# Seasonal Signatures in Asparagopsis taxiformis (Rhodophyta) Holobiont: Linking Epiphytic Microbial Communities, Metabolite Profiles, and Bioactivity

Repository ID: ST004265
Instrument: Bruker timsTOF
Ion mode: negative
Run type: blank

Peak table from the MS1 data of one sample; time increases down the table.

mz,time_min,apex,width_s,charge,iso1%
416.900,4.83,1.3e3,8,-,-
370.889,4.86,1.1e3,14,-,-
450.819,4.88,1.3e3,18,-,-
235.906,4.91,1.3e3,6,-,-
344.854,4.91,1.1e3,11,-,-
522.805,4.93,1.3e3,13,-,-
410.825,5.17,1.3e3,21,-,-
391.932,5.22,1.4e3,7,-,-
222.069,5.22,1.3e3,6,-,-
464.910,5.28,1.5e3,20,-,-
255.234,5.29,1.3e3,5,-,-
114.934,5.31,1.3e3,10,-,-
403.941,5.31,1.1e3,8,-,-
453.917,5.33,1.3e3,13,-,-
142.996,5.36,1.4e3,12,-,-
321.081,5.42,1.6e3,24,-,-
361.869,5.65,1.6e3,29,-,-
142.996,5.67,1.5e3,26,-,-
410.825,5.67,1.3e3,19,-,-
372.862,5.68,1.5e3,7,-,-
246.930,5.72,1.3e3,9,-,-
414.850,5.72,1.3e3,13,-,-
503.824,5.73,1.5e3,13,-,-
467.832,5.73,1.3e3,11,-,-
576.803,5.79,1.6e3,51,-,-
308.884,5.84,1.2e3,6,-,-
436.840,5.87,1.3e3,12,-,-
718.759,5.91,1.3e3,8,-,-
370.871,5.91,1.1e3,11,-,-
246.931,5.92,1.4e3,4,-,-
564.794,5.94,1.5e3,31,-,-
372.862,5.94,1.4e3,30,-,-
467.835,5.94,1.3e3,11,-,-
237.099,5.99,1.5e3,12,-,-
368.884,6.06,1.5e3,15,-,-
160.950,6.08,1.6e3,9,-,-
373.884,6.08,1.3e3,18,-,-
467.833,6.15,1.2e3,6,-,-
640.779,6.20,1.2e3,6,-,-
474.847,6.21,1.6e3,8,-,-
